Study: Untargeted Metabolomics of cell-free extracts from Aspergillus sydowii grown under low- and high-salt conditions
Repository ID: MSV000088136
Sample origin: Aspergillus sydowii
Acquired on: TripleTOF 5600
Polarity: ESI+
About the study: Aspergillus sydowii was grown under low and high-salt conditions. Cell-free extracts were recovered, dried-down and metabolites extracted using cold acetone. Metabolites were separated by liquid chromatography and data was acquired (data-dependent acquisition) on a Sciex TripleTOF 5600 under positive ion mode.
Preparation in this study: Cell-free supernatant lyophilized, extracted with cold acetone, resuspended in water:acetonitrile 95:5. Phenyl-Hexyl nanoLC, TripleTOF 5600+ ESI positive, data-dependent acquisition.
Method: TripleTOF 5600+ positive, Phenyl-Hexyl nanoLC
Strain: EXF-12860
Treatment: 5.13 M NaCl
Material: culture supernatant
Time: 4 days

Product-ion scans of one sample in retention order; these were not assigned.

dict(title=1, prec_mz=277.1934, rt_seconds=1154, peak_mz=[75.0264,117.0742,157.0981,159.1107,173.0133,203.1397,217.1383,217.1638,219.1557,230.9924,259.2007], i=[6.6,33.6,3.4,4.5,3.5,3.8,100.0,8.5,48.7,5.4,8.6])

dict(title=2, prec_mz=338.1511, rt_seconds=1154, peak_mz=[123.1106,124.1090,136.0521,138.0484,164.0608,164.0669,164.0727,220.1233,241.1344,242.1343,245.9008,274.2186,278.1424,281.0475,320.2486,338.1537], i=[2.2,9.7,3.3,34.7,1.2,1.9,1.2,1.8,1.9,15.1,2.0,2.1,1.6,1.0,1.7,100.0])

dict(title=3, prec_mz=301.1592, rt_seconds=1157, peak_mz=[117.0684,163.0696,181.1099,181.1211,181.1345,209.1110,209.1285,213.1672,227.1279,237.1160,241.1337,241.1428,255.1829,255.2077,256.2229,269.1369,283.1070,283.1996,283.2265,283.2403], i=[4.2,7.4,7.8,18.2,7.8,11.2,5.6,14.1,5.8,20.8,9.0,22.5,9.2,84.6,9.3,38.0,6.5,19.5,25.8,100.0])

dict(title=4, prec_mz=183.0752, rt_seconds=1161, peak_mz=[80.9918,97.9692,98.9844,98.9977,105.0328,109.0220,121.0983,127.0152,137.0134,137.0546,137.0690,137.9652,138.9727,140.9676,141.9298,141.9584,142.0350,153.9576,155.0468,155.0601,155.0660,155.0795,165.0511,165.1208,174.0706,183.0784], i=[2.8,8.2,8.8,1.4,9.5,1.8,1.9,20.2,2.7,5.0,1.0,14.7,5.4,2.7,2.4,25.7,1.0,2.1,15.9,2.8,2.7,1.8,0.9,2.0,1.5,100.0])

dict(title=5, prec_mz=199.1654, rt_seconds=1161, peak_mz=[69.0726,100.9995,111.0414,111.1181,125.0020,153.1299,155.1715,157.0595,163.1479,181.1583,199.1652], i=[19.2,5.5,6.4,100.0,3.0,6.7,5.1,20.4,5.2,11.0,71.7])

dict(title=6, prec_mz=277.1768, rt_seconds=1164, peak_mz=[75.0250,91.0525,93.0372,117.0715,149.0203,159.1171,188.9858,217.1389,219.1545,231.1038,237.1667,241.2032,259.1383,259.2021,277.1769], i=[5.9,5.1,4.5,28.8,4.5,5.7,6.2,100.0,59.3,3.8,5.1,3.1,4.0,6.1,19.3])

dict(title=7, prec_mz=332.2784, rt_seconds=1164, peak_mz=[171.0876,195.1315,243.2134,261.2198,270.2495,279.2325,284.2919,314.1795,314.2971], i=[10.1,10.8,12.1,4.7,12.7,100.0,84.6,17.2,17.2])

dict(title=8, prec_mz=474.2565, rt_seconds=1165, peak_mz=[60.0582,177.1152,285.1660,439.2935,456.2726], i=[100.0,3.3,10.5,10.5,8.0])

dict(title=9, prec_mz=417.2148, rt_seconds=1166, peak_mz=[119.0842,120.0884,121.0902,133.0662,135.0829,136.0870,235.1499,337.0846,417.2147], i=[100.0,59.9,24.0,9.1,15.3,4.1,12.1,8.3,4.6])

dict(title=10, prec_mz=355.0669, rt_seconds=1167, peak_mz=[73.0494,147.1141,173.1342,175.1439,196.1930,200.9941,210.2199,221.2239,227.1619,241.1897,242.0963,242.2072,242.2160,245.1566,249.1797,250.9807,256.2251,266.9998,268.9732,272.8772,281.0555,295.1819,298.2696,319.2104,319.2368,337.1831,337.2078,337.2415,355.0651], i=[4.2,5.2,1.9,2.5,3.0,2.0,2.1,2.8,2.9,5.2,2.2,9.1,10.0,2.2,3.0,7.1,55.9,50.9,7.0,5.5,2.8,2.4,4.1,2.5,1.7,7.8,5.7,5.2,100.0])

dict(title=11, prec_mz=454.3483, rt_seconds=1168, peak_mz=[211.0933,244.2698,270.2783,288.2889,436.3408,454.3510], i=[5.1,0.7,14.5,7.1,0.7,100.0])

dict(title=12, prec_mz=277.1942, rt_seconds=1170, peak_mz=[75.0257,91.0583,117.0724,127.0983,135.0620,160.9492,173.0150,185.1268,190.0600,217.1385,219.0338,219.1576,257.1125], i=[6.2,7.8,31.0,3.3,4.5,4.9,5.1,6.5,4.0,100.0,11.4,65.0,7.7])

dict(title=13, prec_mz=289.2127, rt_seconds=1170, peak_mz=[135.1150,149.0960,159.1118,161.1292,167.0677,171.1074,171.1305,171.1434,173.0140,195.9468,197.1266,201.1633,207.1198,215.1488,215.1887,221.0761,225.1126,225.1306,227.1410,228.1370,229.1685,229.2011,233.1087,233.1561,242.1420,243.1150,243.1359,243.2085,244.2144,245.1458,247.8798,251.1523,253.1895,260.1512,271.1913,271.2110], i=[15.1,15.9,12.3,12.4,12.6,12.8,21.3,29.8,47.1,45.6,13.7,32.3,18.7,48.9,19.1,14.5,34.2,14.7,51.5,19.7,14.8,14.8,14.9,24.8,100.0,25.4,15.2,15.2,15.3,30.6,15.4,82.5,15.5,39.4,21.4,76.4])

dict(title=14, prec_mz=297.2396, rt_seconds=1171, peak_mz=[133.0639,185.1190,243.2124,261.2223,265.0370,279.2027,279.2333,281.0502,297.2440], i=[9.8,4.0,3.5,24.5,3.9,8.7,100.0,84.9,31.6])

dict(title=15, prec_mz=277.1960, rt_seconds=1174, peak_mz=[75.0262,117.0722,159.1280,217.1390,219.1554,221.0893,231.1468,235.1636,277.1958], i=[4.2,21.1,4.0,100.0,69.2,8.3,4.9,13.5,32.8])

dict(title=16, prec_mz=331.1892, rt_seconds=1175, peak_mz=[113.0594,121.0995,180.1038,203.0959,241.1891,273.1169,278.2211,295.1803,296.2235,313.1781,313.1981], i=[13.5,20.9,17.0,13.5,19.7,20.9,21.1,21.7,43.6,67.2,100.0])

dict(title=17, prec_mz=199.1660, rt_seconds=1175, peak_mz=[69.0730,71.0564,97.1032,111.0435,111.1176,157.0572,157.0673,171.0879,181.1535,199.1698], i=[22.5,5.4,3.1,6.7,100.0,4.0,4.0,8.3,6.4,50.4])

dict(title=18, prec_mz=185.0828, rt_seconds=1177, peak_mz=[98.9622,99.9699,106.0358,107.0389,114.9566,115.9629,127.0223,138.9965,139.0568,139.9644,139.9884,140.9929,143.9579,149.1337,167.1029,167.1425,185.0865], i=[8.1,7.0,7.0,6.0,15.7,7.9,5.5,2.5,2.2,4.4,6.5,8.4,70.2,5.7,5.5,7.3,100.0])

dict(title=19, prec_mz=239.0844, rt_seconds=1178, peak_mz=[123.0035,123.0402,151.0316,155.0607,165.0124,183.0583,183.0707,193.0462,193.1562,195.1220,197.1502,219.1416,219.1638,221.1535,221.1766,221.1884,239.0843], i=[10.2,12.2,22.9,6.8,18.2,5.0,19.8,46.7,5.1,5.1,7.7,72.9,5.4,90.1,8.2,19.9,100.0])

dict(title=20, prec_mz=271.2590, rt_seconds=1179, peak_mz=[57.0725,71.0865,83.0881,105.0330,125.0958,133.0605,133.0670,161.1278,183.0798,225.0595,229.0893,229.2067,229.2251,253.1125,253.2625,271.2615], i=[2.5,2.2,3.6,2.7,2.2,3.0,3.8,4.2,46.3,3.9,3.0,12.9,12.4,4.2,3.1,100.0])

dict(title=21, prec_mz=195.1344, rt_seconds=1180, peak_mz=[95.0523,135.1162,149.0236,149.0579,149.1281,153.0492,163.0797,167.0690,177.1268,177.1638,195.1342], i=[5.7,3.6,13.9,13.7,3.0,7.8,3.8,100.0,7.7,6.6,22.7])

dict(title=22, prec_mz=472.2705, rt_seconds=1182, peak_mz=[120.0556,123.1157,146.0715,202.1358,215.0769,215.0945,308.1612,454.2280,454.2791,472.2740], i=[29.1,2.5,6.3,15.9,1.6,1.2,1.4,1.1,1.1,100.0])

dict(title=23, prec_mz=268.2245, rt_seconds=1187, peak_mz=[92.0583,116.9676,133.0636,134.0705,136.0603,166.0916,182.0776,195.0737,195.1019,210.1478,217.1393,219.1313,220.1387,220.1568,222.1458,222.1673,222.1922,226.9386,226.9524,227.0249,227.0385,233.1289,233.1441,248.1680,248.1828,250.1326,250.2030,251.1097,259.1568], i=[5.9,6.7,7.1,3.6,100.0,11.9,27.7,12.9,65.9,17.9,13.6,13.7,64.0,32.0,81.1,27.5,22.9,9.3,4.6,12.4,9.3,9.4,17.2,4.8,16.2,40.6,74.7,24.4,19.8])

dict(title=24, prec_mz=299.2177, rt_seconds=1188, peak_mz=[123.1180,129.0526,130.9371,133.1027,151.1084,153.0134,179.1434,187.0003,197.1922,211.1714,225.1889,239.1374,243.0698,245.2205,253.2018,257.2465,258.0779,263.2010,263.2340,281.0508,281.0732,281.1961,281.2148,281.2458,282.0470,283.0474,299.2170], i=[3.7,10.8,3.6,3.9,3.7,4.1,3.5,13.0,14.6,4.0,4.5,3.4,9.0,8.7,6.8,4.5,3.6,17.8,13.6,11.8,3.7,13.4,17.4,24.3,5.0,100.0,73.6])

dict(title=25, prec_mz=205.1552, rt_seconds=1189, peak_mz=[131.0818,145.0995,147.1150,149.0198,159.1133,161.1294,187.0216,187.1472,205.1572], i=[4.7,8.3,4.2,12.9,6.0,20.6,2.5,81.5,100.0])

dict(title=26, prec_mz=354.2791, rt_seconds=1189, peak_mz=[103.0741,105.0446,119.0767,149.0564,163.1357,175.1273,175.1366,175.1478,212.1438,273.2145,294.2257,301.2141,308.1076,319.2235,321.1383,336.1922,336.2565,337.2321], i=[100.0,14.6,15.6,7.0,21.9,41.1,26.4,3.8,4.2,14.2,4.9,39.6,60.2,81.6,20.5,39.3,57.6,73.4])

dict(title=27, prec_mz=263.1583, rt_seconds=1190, peak_mz=[85.1027,105.0030,105.0323,121.0277,123.0427,125.1318,127.0331,129.0719,132.9906,133.0043,135.0263,135.0820,139.0374,139.1060,151.0074,153.0514,159.0104,171.1213,174.9742,175.1160,179.1030,187.1538,199.1534,205.0600,217.0800,217.0960,217.1400,218.1523,220.1396,226.8986,245.0902,245.1200,245.1538,245.1911,245.2272,263.1593], i=[1.1,2.3,1.8,7.5,1.7,5.0,1.0,1.0,4.5,1.0,1.0,1.0,21.2,1.1,3.7,1.5,1.1,0.8,1.6,0.8,1.2,1.2,0.8,1.7,1.8,3.1,16.2,0.9,1.3,0.9,0.9,1.4,15.6,2.1,1.9,100.0])

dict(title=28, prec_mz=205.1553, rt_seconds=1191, peak_mz=[105.0721,107.0869,121.1067,131.0881,133.1060,135.1181,145.1064,147.1163,149.0263,161.1287,187.0337,187.1472,205.1592], i=[4.5,10.1,3.9,6.1,4.1,3.1,10.1,4.3,16.2,18.5,5.4,100.0,86.4])

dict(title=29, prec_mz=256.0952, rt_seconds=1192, peak_mz=[129.9960,133.0882,135.0788,160.0471,180.0454,198.1272,200.0726,215.0387,220.0777,221.1480,227.0843,227.9389,238.0744,238.0903,238.1062,239.1665], i=[17.5,7.1,10.7,15.5,8.2,8.6,13.0,13.5,100.0,13.7,27.7,18.5,16.6,49.6,18.9,7.1])

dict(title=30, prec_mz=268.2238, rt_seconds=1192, peak_mz=[92.0560,135.0824,136.0621,170.0304,180.0578,195.0959,204.1337,206.1301,219.1401,220.1425,221.1605,222.1578,227.0547,248.1671,248.1876,250.1120,250.1251,250.1872,250.2009], i=[6.9,3.1,46.7,16.3,7.2,13.7,5.1,5.1,27.8,67.7,26.6,100.0,8.1,18.3,14.1,11.3,5.7,12.7,5.7])

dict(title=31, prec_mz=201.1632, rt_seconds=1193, peak_mz=[73.0485,87.0690,109.1057,111.0440,127.0918,138.9722,141.9335,142.9990,145.0895,155.1248,159.9771,173.1355,182.9625,182.9747,183.0896], i=[5.9,3.1,4.5,4.0,3.8,6.2,5.1,8.1,3.4,100.0,7.5,5.0,3.9,3.9,8.7])

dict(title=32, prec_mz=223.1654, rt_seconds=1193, peak_mz=[81.0680,95.0872,107.0829,133.1037,139.0367,145.0979,147.1192,149.0237,159.1143,161.1334,177.0487,177.0663,187.1488,195.1141,205.1433,205.1586,205.1931,207.0290,223.1685], i=[3.7,3.1,5.9,5.9,6.0,16.5,5.4,20.7,3.2,6.5,12.3,8.1,100.0,3.6,6.4,45.0,7.0,92.2,90.1])

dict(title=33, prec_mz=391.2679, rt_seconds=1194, peak_mz=[55.0224,59.0505,69.0699,87.0772,113.0584,115.0785,117.0875,127.1141,141.0850,141.0989,145.1202,149.0215,167.0332,189.1144,203.1620,225.0653,257.2266,277.1166,279.1645,283.0358,303.1824,303.2303,303.2610,319.0882,355.2506,355.2663,373.2006,373.2401,391.2632], i=[9.1,8.8,13.8,6.8,100.0,8.2,8.8,6.9,9.4,4.8,26.5,57.7,5.3,11.6,7.3,4.6,4.9,6.8,16.1,6.8,3.5,5.3,7.1,3.6,3.8,15.3,5.9,5.9,16.1])

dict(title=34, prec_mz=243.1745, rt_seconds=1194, peak_mz=[57.0725,71.0877,73.0490,81.0673,85.1016,87.0644,95.0884,97.1025,127.0896,137.0950,143.9609,149.1363,155.0802,155.0959,155.1243,155.1447,155.9457,156.9781,160.9731,179.1746,183.0612,184.0351,185.0998,189.1664,193.1376,197.1354,201.1631,201.1771,201.1918,207.1176,207.1805,225.0413,225.1272,225.1674,225.1839,243.1755], i=[1.1,5.8,5.0,1.1,1.2,1.6,3.3,1.2,2.4,1.5,3.5,1.5,3.1,1.6,31.4,4.3,1.6,1.6,4.8,1.7,1.7,1.1,1.7,4.0,1.7,1.2,25.5,7.8,1.2,2.4,3.6,3.8,1.3,3.1,13.1,100.0])

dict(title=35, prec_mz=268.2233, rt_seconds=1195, peak_mz=[75.0467,120.0529,132.0712,135.0806,136.0606,160.0448,166.0916,170.0419,177.0573,182.0747,194.1635,195.1033,210.1857,219.1414,220.1371,220.1536,221.1525,221.1661,222.0819,222.1260,222.1499,222.1606,226.9556,227.0896,232.1198,232.1391,233.1257,248.1607,248.1739,250.1214,250.1308,250.1503,250.1814,250.1972,251.1981,251.9735], i=[7.8,100.0,6.9,45.6,31.7,7.6,3.9,5.9,16.1,16.3,8.4,4.2,4.4,11.2,59.3,51.5,33.6,13.5,4.5,4.5,56.8,51.2,34.1,22.7,18.4,9.2,25.3,9.5,40.4,14.3,4.8,14.3,28.6,28.6,4.8,9.6])

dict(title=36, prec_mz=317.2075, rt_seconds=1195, peak_mz=[135.0868,151.0720,154.9906,159.0205,161.0906,175.1488,179.0714,183.0367,187.1430,189.1192,189.1318,199.1472,201.1331,205.1790,215.0766,217.1446,221.1525,227.0811,229.0113,229.2078,239.1418,245.2285,250.0824,253.1911,259.0887,261.1150,271.1380,271.1756,271.2100,271.2572,279.0917,281.1945,299.1638,299.2006,304.2911,317.2056], i=[2.7,4.1,2.2,2.6,1.5,1.7,2.3,1.6,1.6,2.8,5.2,3.1,1.7,1.7,6.4,3.0,1.7,5.0,1.8,2.2,1.3,3.2,1.8,9.3,1.9,7.3,3.4,1.4,9.3,14.4,1.5,2.9,6.0,13.6,2.0,100.0])

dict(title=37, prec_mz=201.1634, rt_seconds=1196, peak_mz=[73.0493,101.0576,111.0420,127.0872,129.0567,141.9534,141.9601,155.1241,159.9718,173.1389,173.1591,181.9976,182.9594,183.0993,201.1663], i=[10.7,3.1,6.0,4.3,4.3,9.1,4.5,100.0,10.6,12.0,5.0,3.1,9.3,6.2,83.9])

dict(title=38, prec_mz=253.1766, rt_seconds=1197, peak_mz=[105.0321,141.0530,147.0474,161.1290,165.1259,179.1043,189.1593,197.1154,217.1932,235.0764,235.1133,235.1407,235.1537,235.1692,235.2112,253.1767], i=[4.6,12.6,4.9,3.4,4.7,3.9,3.1,100.0,3.3,13.5,5.6,4.2,3.5,4.9,4.2,64.4])

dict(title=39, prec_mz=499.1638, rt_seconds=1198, peak_mz=[124.9932,185.0085,233.0487,259.0527,259.0698,277.0738,319.0751,365.0805,365.0995,453.1537,499.1654], i=[3.8,11.4,4.8,2.7,9.4,5.9,3.8,3.0,5.4,85.2,100.0])

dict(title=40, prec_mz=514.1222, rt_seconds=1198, peak_mz=[119.0849,133.0808,133.0995,147.9467,169.9623,169.9764,173.9602,185.9513,185.9683,189.9461,189.9626,199.9769,234.0347,235.0077,245.9822,246.0087,247.0016,248.0123,252.0130,252.0258,261.0168,262.0262,274.0327,276.0317,278.0105,278.0259,286.0322,291.0209,304.0371,334.0529,380.0657,438.0960,438.1364,453.1481,468.1237,468.1392], i=[9.8,5.4,3.9,4.2,26.1,11.7,11.3,5.2,7.0,4.1,11.2,24.8,5.9,10.5,36.2,4.0,5.4,61.9,5.4,4.1,100.0,20.0,49.5,19.9,4.3,10.0,5.8,10.2,17.1,18.7,30.0,7.1,5.4,7.3,24.0,18.5])
